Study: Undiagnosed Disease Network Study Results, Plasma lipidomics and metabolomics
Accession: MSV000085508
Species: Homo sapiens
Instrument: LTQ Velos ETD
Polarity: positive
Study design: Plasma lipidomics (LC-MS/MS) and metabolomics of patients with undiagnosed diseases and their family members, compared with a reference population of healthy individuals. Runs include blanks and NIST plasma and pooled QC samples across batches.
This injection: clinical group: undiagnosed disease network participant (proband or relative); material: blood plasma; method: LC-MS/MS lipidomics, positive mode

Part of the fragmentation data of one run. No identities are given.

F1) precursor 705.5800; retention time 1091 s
MZ = 184.0733; 185.0770; 186.0777
norm. int. = 100; 27; 11

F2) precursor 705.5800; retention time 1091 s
MZ = 184.0147; 185.0119; 185.9997; 686.5423; 687.5406
norm. int. = 100; 32; 13; 5; 13

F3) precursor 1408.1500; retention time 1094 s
MZ = 685.5465; 686.5325; 703.5580; 704.5212; 705.5095; 717.4926; 718.5532; 886.5835; 887.5856; 888.5592
norm. int. = 3; 3; 87; 100; 18; 2; 4; 51; 73; 17

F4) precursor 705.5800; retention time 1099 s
MZ = 124.9997; 184.0733; 185.0769; 186.0776
norm. int. = 3; 100; 26; 11

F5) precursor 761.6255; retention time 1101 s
MZ = 184.0432; 476.2239; 478.2213; 487.3833; 502.2725; 503.3060; 504.3386; 520.5893; 521.4371; 523.2811; 526.3427; 578.4532; 579.4550; 587.4091; 592.4419; 599.5262; 610.4523; 621.7644; 633.8820; 634.8130; 702.6504; 703.4510; 722.7386; 725.6057; 726.3323; 731.5562; 732.6623; 743.5814
norm. int. = 44; 7; 8; 5; 4; 11; 6; 9; 7; 9; 11; 12; 12; 5; 5; 8; 15; 8; 25; 12; 39; 100; 6; 5; 4; 5; 16; 42

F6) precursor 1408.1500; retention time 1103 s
MZ = 685.4847; 686.5210; 703.4786; 704.4785; 705.4611; 717.4576; 718.6010; 885.9143; 886.5667; 887.5330; 888.5310
norm. int. = 2; 4; 85; 100; 27; 4; 4; 5; 42; 76; 23

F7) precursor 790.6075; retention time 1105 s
MZ = 184.0127; 649.4239; 730.3521; 731.8566; 732.5093
norm. int. = 19; 14; 2; 9; 100

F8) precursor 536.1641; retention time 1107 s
MZ = 147.0656; 149.0449; 167.0555; 221.0844; 223.0638; 225.0430; 239.0950; 281.0512; 299.0617; 326.9659; 341.0177; 344.9766; 355.0702; 359.0288; 415.0370
norm. int. = 16; 51; 5; 14; 10; 4; 4; 100; 69; 14; 17; 19; 3; 11; 44

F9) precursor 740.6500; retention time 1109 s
MZ = 183.9399; 184.9444; 185.9926; 599.3958; 710.6846; 722.5262
norm. int. = 100; 25; 6; 2; 12; 13

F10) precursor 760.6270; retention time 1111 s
MZ = 146.9818; 184.0733; 185.0770; 537.5711; 555.5818; 577.5626; 701.5560; 760.6301
norm. int. = 10; 11; 2; 2; 2; 100; 52; 4

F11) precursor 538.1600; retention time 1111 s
MZ = 147.0656; 149.0448; 150.0443; 151.0415; 167.0556; 221.0842; 223.0663; 225.0587; 239.0945; 281.0512; 282.0518; 283.0485; 299.0614; 300.0620; 301.0591; 326.9645; 328.9630; 341.0180; 342.0164; 343.0165; 344.9769; 346.9742; 359.0288; 361.0263; 415.0359; 416.0379; 417.0349; 505.1054
norm. int. = 24; 81; 12; 25; 10; 16; 11; 8; 6; 88; 42; 100; 54; 30; 77; 7; 16; 7; 5; 20; 10; 22; 6; 17; 12; 16; 100; 8

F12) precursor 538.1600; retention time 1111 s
MZ = 280.9994; 282.0314; 283.0796; 299.0577; 301.0174; 504.1498; 505.0623; 521.0000
norm. int. = 10; 4; 11; 4; 3; 4; 42; 100

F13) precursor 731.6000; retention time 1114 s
MZ = 184.0119; 185.0207; 186.1450; 682.2175; 713.6042
norm. int. = 100; 30; 13; 4; 18

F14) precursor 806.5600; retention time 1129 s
MZ = 621.5792; 622.5273; 623.4987; 745.7465; 746.5779; 747.4569
norm. int. = 3; 18; 8; 12; 100; 37

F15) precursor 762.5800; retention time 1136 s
MZ = 124.9998; 184.0733; 185.0769; 186.0777; 187.0813
norm. int. = 4; 100; 45; 46; 11

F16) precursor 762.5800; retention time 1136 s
MZ = 184.0385; 185.0481; 186.0201; 187.0023; 188.0830
norm. int. = 100; 57; 66; 13; 3

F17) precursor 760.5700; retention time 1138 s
MZ = 183.9646; 185.0077; 186.0599
norm. int. = 100; 29; 10

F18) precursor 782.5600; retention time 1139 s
MZ = 184.0153; 597.5689; 598.5969; 599.5194; 721.4935; 722.4987; 723.4947
norm. int. = 32; 2; 14; 18; 6; 70; 100

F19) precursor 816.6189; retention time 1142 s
MZ = 184.0604; 502.4346; 631.4551; 675.6031; 758.5209; 799.3618
norm. int. = 2; 2; 51; 15; 100; 6

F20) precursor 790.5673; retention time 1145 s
MZ = 183.9597; 478.2999; 502.2529; 504.2671; 550.2410; 605.4481; 649.4341; 650.4870; 662.4942
norm. int. = 37; 3; 4; 3; 5; 100; 14; 2; 6

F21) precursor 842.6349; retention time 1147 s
MZ = 183.9185; 502.3425; 656.6792; 657.4974; 659.3856; 701.4877; 782.4636; 783.4279; 784.4893
norm. int. = 10; 3; 4; 23; 6; 3; 7; 34; 100

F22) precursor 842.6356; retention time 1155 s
MZ = 104.8982; 146.9818; 165.8385; 184.0732; 184.8637; 458.4096; 458.4340; 637.5208; 659.5013; 783.5006
norm. int. = 5; 34; 4; 60; 4; 4; 4; 15; 100; 19

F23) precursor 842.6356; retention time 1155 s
MZ = 183.8869; 655.6078; 657.5532; 659.5082; 783.4061; 784.5161
norm. int. = 2; 4; 15; 11; 100; 45

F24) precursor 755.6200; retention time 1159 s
MZ = 184.0733; 185.0769; 186.0776; 755.6204
norm. int. = 100; 25; 10; 5

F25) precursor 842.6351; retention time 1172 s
MZ = 184.0263; 528.3381; 657.5160; 701.6220; 782.5212; 783.4920; 784.4749
norm. int. = 6; 3; 12; 2; 5; 45; 100

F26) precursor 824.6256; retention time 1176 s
MZ = 125.0006; 136.0989; 140.9071; 141.9591; 156.0653; 161.9094; 184.0731; 185.0773; 198.0885; 226.8795; 227.0452; 234.9821; 261.1005; 274.0447; 456.1465; 466.6683; 581.0671; 626.1357; 734.9528; 824.6158
norm. int. = 6; 4; 5; 6; 5; 5; 100; 15; 10; 5; 6; 6; 7; 6; 6; 6; 6; 7; 7; 11

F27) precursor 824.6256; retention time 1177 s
MZ = 184.0622; 389.2769; 528.3524; 544.4192; 570.3417; 641.3794; 700.5714; 764.4773; 765.4924; 766.5345; 789.5393; 792.5453; 806.6766; 807.6629
norm. int. = 5; 3; 2; 18; 3; 4; 2; 9; 100; 40; 7; 10; 4; 2

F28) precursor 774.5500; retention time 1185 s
MZ = 91.0540; 119.0854; 124.9997; 146.9819; 184.0733; 185.0769; 186.0776; 292.2999; 385.2737; 390.2762
norm. int. = 2; 2; 3; 2; 100; 19; 6; 5; 32; 8

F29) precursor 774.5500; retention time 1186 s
MZ = 184.0051; 185.0951; 292.2363; 385.2304; 390.2217; 633.4877; 756.4839
norm. int. = 13; 3; 3; 31; 100; 3; 12

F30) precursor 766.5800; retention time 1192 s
MZ = 184.0160; 526.3561; 582.4851; 625.5094; 705.5818; 706.5060; 707.4785
norm. int. = 24; 2; 2; 100; 9; 85; 40

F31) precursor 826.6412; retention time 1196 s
MZ = 184.0708; 208.1736; 221.8563; 416.7532; 457.2071; 462.2343; 463.2308; 464.3962; 502.6933; 538.2844; 586.3181; 603.5682; 641.5801; 681.4683; 685.6345; 739.5648; 741.6356; 766.6827; 767.5402; 768.6312; 776.0568; 783.4692; 784.5515; 792.6307; 794.6329; 795.6844; 796.6137; 808.7088
norm. int. = 21; 6; 7; 6; 10; 34; 10; 15; 13; 8; 9; 7; 10; 5; 5; 6; 9; 15; 100; 58; 7; 6; 6; 6; 17; 10; 17; 24

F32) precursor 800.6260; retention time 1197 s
MZ = 183.9845; 185.0222; 186.1026; 416.2001; 462.3217; 464.3285; 465.4275; 490.3804; 502.3384; 520.3387; 611.5463; 659.4563; 676.6548; 741.5539; 742.5393; 757.4495; 764.8506; 768.5901; 771.0964; 782.4844
norm. int. = 30; 4; 3; 5; 3; 6; 3; 4; 3; 38; 2; 2; 4; 24; 100; 2; 3; 12; 11; 5

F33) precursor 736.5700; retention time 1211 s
MZ = 124.9998; 184.0734; 185.0770; 186.0777
norm. int. = 3; 100; 25; 10

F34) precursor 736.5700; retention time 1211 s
MZ = 183.9885; 185.0178; 186.0074
norm. int. = 100; 25; 11

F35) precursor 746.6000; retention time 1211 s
MZ = 184.0109; 184.9960; 186.0702; 386.2138; 481.2344; 605.4462; 623.5030; 703.4058
norm. int. = 98; 26; 7; 6; 5; 16; 9; 100

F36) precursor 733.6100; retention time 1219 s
MZ = 124.9996; 184.0731; 185.0768; 186.0775
norm. int. = 2; 100; 26; 10

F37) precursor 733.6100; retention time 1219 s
MZ = 184.0234; 185.0720; 186.0289; 715.5145
norm. int. = 100; 34; 11; 17

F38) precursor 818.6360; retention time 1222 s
MZ = 184.0184; 370.2078; 504.3337; 676.0486; 677.4673; 759.6124; 760.5340; 761.2018
norm. int. = 14; 2; 3; 2; 14; 29; 100; 3

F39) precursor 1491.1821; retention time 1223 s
MZ = 713.5734; 731.4891; 745.5753; 760.4757; 774.4961; 943.4655
norm. int. = 2; 54; 3; 87; 8; 100

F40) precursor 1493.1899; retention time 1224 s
MZ = 714.6060; 731.6310; 732.5887; 733.5944; 746.6333; 760.5458; 761.5709; 762.5737; 774.6932; 775.6597; 776.6193; 915.7012; 943.5908; 944.6195; 945.5793
norm. int. = 4; 32; 54; 29; 4; 54; 91; 45; 3; 9; 6; 2; 41; 100; 78

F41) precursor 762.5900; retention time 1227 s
MZ = 184.0304; 185.0415; 186.0272
norm. int. = 100; 28; 10

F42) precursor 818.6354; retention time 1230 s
MZ = 184.0119; 504.2919; 633.7030; 635.6454; 677.3785; 758.4736; 759.4603; 760.5003; 775.4357
norm. int. = 16; 2; 8; 6; 12; 2; 14; 100; 2

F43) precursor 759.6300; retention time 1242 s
MZ = 184.0096; 185.0130; 186.0543; 741.6047
norm. int. = 100; 21; 8; 17

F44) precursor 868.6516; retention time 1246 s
MZ = 464.4725; 490.4099; 502.3545; 506.3362; 584.3962; 683.6946; 808.6686; 809.5715; 810.6368
norm. int. = 5; 2; 12; 4; 5; 4; 28; 20; 100

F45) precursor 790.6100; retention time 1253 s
MZ = 183.9887; 184.9717; 185.9771; 187.0999
norm. int. = 100; 40; 42; 10

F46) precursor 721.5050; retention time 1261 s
MZ = 184.0873; 184.9935; 405.2003; 463.3803; 506.7575; 515.5427; 520.9574; 533.7588; 538.4836; 550.6065; 567.6464; 578.5444; 579.3568; 580.5443; 596.7840; 597.5357; 619.2351; 623.6882; 625.5801; 660.5481; 661.4664; 665.4274; 675.4955; 679.6556; 686.6055; 694.6784; 704.1656; 704.8298
norm. int. = 100; 29; 9; 22; 9; 16; 17; 8; 12; 9; 16; 9; 17; 44; 32; 56; 14; 12; 11; 10; 21; 12; 11; 19; 15; 8; 31; 23

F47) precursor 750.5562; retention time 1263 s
MZ = 94.1078; 119.0851; 120.8342; 129.0535; 146.9818; 147.1006; 181.7790; 184.0732; 185.0767; 186.0783; 190.8370; 191.0593; 212.8450; 228.7704; 244.8031; 359.2565; 361.2749; 373.1853; 387.2897; 389.6865; 470.2783; 547.7898; 551.3247; 551.7025; 603.5323; 604.5402; 625.5149; 626.5178
norm. int. = 3; 4; 3; 3; 67; 4; 3; 100; 21; 6; 3; 4; 3; 3; 3; 5; 9; 3; 26; 3; 4; 3; 5; 3; 8; 18; 11; 33

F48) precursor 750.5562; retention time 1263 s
MZ = 184.1336; 184.9931; 359.3691; 361.3066; 364.2492; 387.2217; 390.2462; 392.3194; 603.5632; 604.6117; 607.4153; 625.4998; 626.4935; 652.6453; 663.4715; 706.5951; 707.5456; 732.4719
norm. int. = 21; 4; 3; 8; 25; 9; 28; 7; 4; 3; 3; 82; 100; 3; 21; 3; 3; 7

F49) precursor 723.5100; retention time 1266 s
MZ = 184.1028; 186.1812; 203.0691; 280.3401; 289.1481; 403.3946; 429.4320; 467.3371; 576.5682; 577.5587; 582.4903; 598.4599; 599.4227; 608.3592; 625.5306; 657.2188; 662.4938; 663.5109; 664.5260; 665.5836; 677.2694; 679.5720; 680.5660; 701.0131; 704.3303; 705.5345; 706.5964; 717.2452
norm. int. = 26; 4; 6; 3; 5; 4; 3; 5; 13; 11; 7; 45; 100; 6; 14; 5; 5; 54; 88; 7; 4; 10; 6; 4; 6; 39; 18; 7

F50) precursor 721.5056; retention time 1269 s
MZ = 183.9963; 185.0074; 186.1394; 280.2624; 479.4249; 482.4160; 575.5114; 597.5309; 703.7687; 704.7919
norm. int. = 100; 44; 24; 2; 3; 4; 4; 6; 2; 2

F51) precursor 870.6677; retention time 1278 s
MZ = 99.0655; 143.9806; 184.0732; 262.9055; 309.8982; 433.4584; 595.6808; 637.3591; 720.3431; 720.7651
norm. int. = 3; 3; 100; 3; 3; 3; 4; 3; 4; 3
